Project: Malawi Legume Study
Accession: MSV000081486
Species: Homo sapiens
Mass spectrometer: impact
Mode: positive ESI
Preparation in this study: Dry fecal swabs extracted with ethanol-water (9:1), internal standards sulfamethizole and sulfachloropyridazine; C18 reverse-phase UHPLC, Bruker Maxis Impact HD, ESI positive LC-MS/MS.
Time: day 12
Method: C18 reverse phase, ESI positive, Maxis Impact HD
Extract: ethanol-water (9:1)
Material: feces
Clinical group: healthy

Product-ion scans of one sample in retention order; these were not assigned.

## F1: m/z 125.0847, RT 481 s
mz | height
84.045 | 168
116.973 | 454
125.081 | 1000

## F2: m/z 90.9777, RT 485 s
mz | height
88.009 | 1000

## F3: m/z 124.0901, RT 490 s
mz | height
83.061 | 30
104.114 | 30
116.962 | 35
124.087 | 1000

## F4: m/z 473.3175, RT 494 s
mz | height
140.954 | 56
162.907 | 59
164.904 | 79
166.085 | 88
173.027 | 94
199.997 | 53
200.946 | 65
246.033 | 76
249.064 | 379
269.095 | 62
269.870 | 71
284.809 | 126
302.967 | 47
303.817 | 121
305.125 | 759
306.135 | 321
325.836 | 71
330.980 | 47
344.766 | 94
361.191 | 982
361.264 | 68
362.130 | 74
362.191 | 162
363.148 | 50
417.136 | 47
417.253 | 759
418.226 | 82
418.255 | 273
425.058 | 56
459.335 | 71
471.332 | 109
471.390 | 50
473.313 | 1000

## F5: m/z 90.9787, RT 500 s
mz | height
88.005 | 1000
88.493 | 492
88.508 | 667
89.007 | 540

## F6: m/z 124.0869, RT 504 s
mz | height
83.062 | 21
124.087 | 1000

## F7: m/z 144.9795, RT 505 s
mz | height
104.047 | 48
121.967 | 1000
122.969 | 55
131.962 | 200
144.980 | 501

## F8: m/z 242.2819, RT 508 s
mz | height
85.102 | 46
99.119 | 57
126.088 | 53
131.059 | 44
181.086 | 44
184.884 | 95
215.140 | 48
238.878 | 36
242.282 | 1000

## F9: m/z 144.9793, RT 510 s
mz | height
119.974 | 34
121.941 | 25
121.965 | 1000
123.962 | 65
124.972 | 23
131.963 | 110
135.988 | 62
144.981 | 368

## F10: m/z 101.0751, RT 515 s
mz | height
83.069 | 30
88.998 | 32
98.009 | 51
98.120 | 51
101.072 | 1000

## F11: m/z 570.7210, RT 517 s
mz | height
80.947 | 144
117.089 | 69
120.082 | 69
166.097 | 89
184.886 | 69
200.948 | 144
212.042 | 75
226.883 | 66
239.245 | 79
244.847 | 69
267.907 | 72
272.159 | 92
283.276 | 79
284.812 | 72
300.285 | 256
301.288 | 128
302.205 | 85
302.284 | 98
311.290 | 121
313.327 | 66
331.318 | 72
336.923 | 79
346.789 | 79
387.769 | 79
389.893 | 75
405.028 | 118
407.706 | 85
409.860 | 69
487.246 | 66
526.968 | 85
547.034 | 115
567.490 | 82
568.568 | 610
570.720 | 1000

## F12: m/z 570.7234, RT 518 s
mz | height
162.903 | 102
165.931 | 70
181.933 | 52
190.903 | 68
208.263 | 46
226.964 | 72
227.949 | 76
247.842 | 146
254.279 | 48
265.104 | 54
282.280 | 52
291.205 | 63
313.334 | 65
336.804 | 57
336.853 | 59
342.774 | 89
348.741 | 46
384.870 | 48
389.241 | 54
399.180 | 61
399.280 | 63
400.740 | 81
401.441 | 70
402.794 | 44
425.221 | 50
472.744 | 48
504.699 | 54
525.345 | 44
525.860 | 63
537.792 | 48
549.525 | 50
552.414 | 44
565.777 | 61
567.507 | 50
568.571 | 451
570.717 | 1000

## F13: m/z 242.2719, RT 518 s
mz | height
85.103 | 1000
113.132 | 500
139.983 | 462
140.121 | 750
184.888 | 924
189.155 | 385
214.095 | 308
218.864 | 462
225.002 | 308
227.150 | 462
228.886 | 308
238.875 | 308

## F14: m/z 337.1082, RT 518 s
mz | height
82.951 | 782
112.110 | 543
125.135 | 435
177.160 | 500
184.890 | 435
198.199 | 1000
224.241 | 717
258.856 | 391
289.180 | 674
296.155 | 435
296.182 | 500

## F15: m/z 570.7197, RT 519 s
mz | height
90.979 | 104
107.967 | 78
162.890 | 89
176.983 | 149
182.893 | 74
184.888 | 82
190.020 | 74
190.895 | 82
197.181 | 112
243.040 | 89
243.936 | 108
257.223 | 86
285.813 | 104
300.283 | 223
302.114 | 74
303.824 | 89
329.998 | 78
332.726 | 108
336.922 | 138
340.776 | 86
346.793 | 89
352.799 | 74
353.807 | 82
354.806 | 164
405.924 | 78
424.697 | 115
425.202 | 71
483.241 | 100
533.687 | 71
553.542 | 89
555.360 | 86
568.546 | 149
568.607 | 219
570.721 | 1000

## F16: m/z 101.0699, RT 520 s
mz | height
83.086 | 66
89.002 | 59
98.009 | 91
101.072 | 1000

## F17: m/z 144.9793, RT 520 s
mz | height
104.044 | 32
121.966 | 1000
123.960 | 43
131.930 | 22
131.959 | 123
137.986 | 23
144.979 | 151

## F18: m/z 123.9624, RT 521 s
mz | height
83.062 | 652
102.948 | 126
115.958 | 141
123.963 | 1000

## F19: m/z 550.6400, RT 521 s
mz | height
99.081 | 229
158.967 | 253
170.112 | 337
184.889 | 325
188.928 | 337
190.899 | 301
202.900 | 325
208.912 | 265
208.988 | 193
212.037 | 325
216.913 | 265
282.263 | 193
282.289 | 301
284.814 | 229
286.801 | 313
296.264 | 868
298.343 | 1000
299.343 | 482
343.982 | 313
346.674 | 205
347.800 | 434
354.964 | 386
384.743 | 253
389.869 | 313
410.814 | 229
439.855 | 193
446.698 | 217
462.684 | 193
480.313 | 241
502.711 | 241
547.379 | 265
548.303 | 217
548.331 | 241
548.365 | 217

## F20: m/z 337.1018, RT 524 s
mz | height
83.078 | 47
84.085 | 64
167.927 | 118
169.041 | 73
182.897 | 80
185.132 | 64
200.951 | 71
222.097 | 50
337.101 | 1000

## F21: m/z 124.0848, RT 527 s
mz | height
81.059 | 9
82.940 | 13
83.060 | 11
124.087 | 1000

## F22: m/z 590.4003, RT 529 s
mz | height
82.951 | 51
93.074 | 28
185.886 | 43
198.860 | 27
204.086 | 37
216.913 | 35
236.238 | 45
247.823 | 43
252.270 | 42
252.874 | 56
264.268 | 165
282.274 | 53
284.816 | 40
285.854 | 39
287.050 | 32
302.813 | 30
319.005 | 28
352.798 | 64
352.891 | 38
359.006 | 29
448.741 | 28
455.315 | 31
504.847 | 30
508.853 | 33
524.794 | 31
538.432 | 30
538.737 | 41
576.569 | 204
587.409 | 78
587.457 | 30
587.550 | 1000
588.121 | 36
588.441 | 37
588.556 | 390
588.895 | 58
590.401 | 677

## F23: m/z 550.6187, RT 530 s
mz | height
90.977 | 449
121.101 | 367
158.962 | 857
163.901 | 469
172.035 | 469
184.894 | 347
185.054 | 490
188.961 | 510
189.916 | 612
208.997 | 490
216.029 | 959
216.926 | 1000
217.854 | 408
226.959 | 694
258.976 | 428
263.824 | 428
285.123 | 531
285.809 | 449
295.227 | 326
297.923 | 592
298.338 | 347
299.344 | 531
299.937 | 469
300.279 | 592
340.787 | 469
346.787 | 469
352.797 | 367
365.027 | 469
384.739 | 796
391.046 | 367
447.719 | 347
466.838 | 428
522.018 | 408
547.456 | 449
547.513 | 449
548.350 | 428

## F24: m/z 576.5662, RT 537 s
mz | height
80.952 | 190
95.082 | 88
117.085 | 92
140.069 | 78
158.970 | 92
164.923 | 85
166.131 | 143
190.905 | 167
204.088 | 102
216.928 | 143
236.238 | 143
237.243 | 112
254.250 | 139
264.263 | 129
270.962 | 85
275.016 | 82
275.235 | 75
284.817 | 180
298.355 | 85
300.998 | 88
317.073 | 92
353.206 | 78
373.060 | 88
379.826 | 92
384.750 | 78
411.972 | 102
414.775 | 197
482.765 | 197
487.337 | 139
537.179 | 88
559.571 | 99
563.952 | 78
573.373 | 208
573.490 | 112
574.831 | 102
576.572 | 1000

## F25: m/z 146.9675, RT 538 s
mz | height
100.952 | 36
121.964 | 141
122.967 | 95
123.963 | 1000
130.969 | 29

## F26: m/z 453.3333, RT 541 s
mz | height
80.950 | 141
90.979 | 185
136.964 | 52
158.958 | 198
162.908 | 62
184.885 | 57
187.033 | 190
202.100 | 54
216.925 | 49
218.906 | 82
226.951 | 101
241.035 | 46
249.107 | 90
252.868 | 52
268.821 | 103
270.304 | 87
284.812 | 432
285.817 | 185
286.984 | 82
302.995 | 76
325.834 | 54
338.784 | 54
342.768 | 95
343.834 | 52
351.970 | 49
371.161 | 57
384.780 | 79
414.974 | 62
430.787 | 95
436.413 | 160
437.429 | 49
451.288 | 62
453.332 | 1000

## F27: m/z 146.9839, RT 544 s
mz | height
104.049 | 27
118.967 | 25
121.963 | 34
123.857 | 40
123.928 | 36
123.965 | 1000
124.967 | 73
133.960 | 63

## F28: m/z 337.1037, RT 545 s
mz | height
82.948 | 33
89.059 | 39
114.136 | 54
146.069 | 39
148.033 | 41
149.125 | 39
175.143 | 52
200.864 | 58
200.950 | 54
242.826 | 33
261.877 | 58
278.251 | 43
288.983 | 41
294.996 | 41
296.979 | 35
318.126 | 35
318.954 | 33
335.233 | 78
337.104 | 1000

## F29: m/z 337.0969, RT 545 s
mz | height
85.062 | 733
85.103 | 511
90.977 | 666
107.969 | 467
110.992 | 711
169.026 | 489
205.069 | 444
269.128 | 1000
279.311 | 600
319.218 | 533
335.092 | 489
335.180 | 622
335.261 | 400

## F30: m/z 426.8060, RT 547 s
mz | height
80.947 | 43
90.952 | 43
90.977 | 1000
91.984 | 76
165.084 | 47
173.090 | 72
184.850 | 47
184.874 | 36
185.890 | 54
190.906 | 117
191.897 | 45
197.076 | 58
221.028 | 54
226.908 | 43
226.949 | 123
241.145 | 49
284.807 | 38
299.134 | 63
306.967 | 54
354.310 | 38
369.303 | 78
371.250 | 45
408.360 | 38
424.268 | 45
424.307 | 56
425.200 | 43
425.298 | 36

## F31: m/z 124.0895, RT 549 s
mz | height
83.063 | 50
124.087 | 1000

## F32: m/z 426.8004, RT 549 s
mz | height
80.947 | 52
81.073 | 60
90.978 | 1000
158.965 | 125
184.887 | 62
190.899 | 65
191.907 | 68
225.972 | 79
226.952 | 141
243.837 | 49
252.871 | 73
258.888 | 111
288.901 | 57
315.157 | 62
358.949 | 60
384.984 | 68
389.784 | 76
402.986 | 52
424.346 | 68
424.479 | 49
425.186 | 106
425.263 | 79

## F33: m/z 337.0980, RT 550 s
mz | height
132.984 | 1000
135.115 | 878
168.036 | 781
202.107 | 683
213.109 | 390
220.863 | 561
226.915 | 659
277.137 | 537
290.172 | 610
303.294 | 732

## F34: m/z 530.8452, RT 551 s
mz | height
90.977 | 253
117.092 | 51
154.131 | 54
158.964 | 452
185.880 | 65
190.899 | 168
210.907 | 54
217.057 | 51
219.097 | 51
226.948 | 1000
227.949 | 62
265.252 | 54
268.931 | 74
280.893 | 65
284.806 | 48
295.891 | 60
302.830 | 57
326.904 | 97
339.780 | 65
342.770 | 54
343.771 | 60
353.936 | 111
362.916 | 97
394.789 | 57
398.953 | 62
446.733 | 74
460.880 | 62
464.859 | 45
465.247 | 116
471.002 | 48
477.329 | 54
486.236 | 60
494.769 | 88
530.849 | 65

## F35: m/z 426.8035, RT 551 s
mz | height
81.072 | 52
90.978 | 1000
146.912 | 95
160.085 | 72
184.889 | 83
190.902 | 172
190.970 | 75
226.949 | 120
242.033 | 103
242.845 | 92
253.875 | 72
258.882 | 52
259.080 | 69
280.857 | 86
284.815 | 57
293.110 | 54
310.829 | 97
321.181 | 63
374.396 | 52
384.278 | 52
386.979 | 72
391.218 | 46
398.839 | 117
425.078 | 57
425.149 | 69
425.217 | 77
425.251 | 83

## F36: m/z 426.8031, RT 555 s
mz | height
90.978 | 1000
107.084 | 66
135.002 | 52
164.077 | 46
184.881 | 92
185.889 | 69
190.962 | 72
192.916 | 77
208.889 | 57
226.951 | 163
231.018 | 54
242.846 | 89
243.835 | 57
244.842 | 46
245.836 | 60
258.886 | 126
262.836 | 83
275.241 | 57
298.338 | 66
311.021 | 83
337.313 | 49
360.152 | 49
379.227 | 46
381.928 | 60
393.196 | 63
424.264 | 77
424.350 | 54
424.502 | 57
425.256 | 66

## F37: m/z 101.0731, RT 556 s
mz | height
97.013 | 51
98.008 | 114
101.072 | 1000

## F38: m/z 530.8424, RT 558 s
mz | height
82.949 | 52
90.978 | 125
91.038 | 52
130.047 | 44
158.962 | 217
160.968 | 39
173.081 | 36
176.924 | 38
184.892 | 183
190.897 | 134
191.906 | 31
200.950 | 50
209.024 | 41
213.157 | 52
217.949 | 39
226.908 | 48
226.950 | 1000
227.182 | 44
227.946 | 52
257.116 | 36
260.952 | 42
285.814 | 33
294.933 | 47
303.043 | 70
328.224 | 39
337.105 | 41
362.920 | 75
364.975 | 39
373.356 | 41
391.796 | 34
399.997 | 38
413.963 | 38
465.317 | 39
468.144 | 33
493.049 | 50
529.019 | 38

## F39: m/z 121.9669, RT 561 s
mz | height
121.075 | 118
121.966 | 1000
122.071 | 80
122.095 | 183

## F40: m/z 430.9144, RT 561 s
mz | height
90.977 | 479
158.962 | 408
162.905 | 68
163.086 | 106
184.891 | 293
226.899 | 64
226.948 | 1000
294.937 | 87
295.885 | 61
295.934 | 58
304.916 | 55
320.865 | 113
321.141 | 74
324.804 | 61
343.119 | 77
346.785 | 55
362.919 | 74
363.175 | 71
365.952 | 61
371.160 | 80
388.861 | 68
428.303 | 93
429.238 | 64
429.293 | 235
429.372 | 87
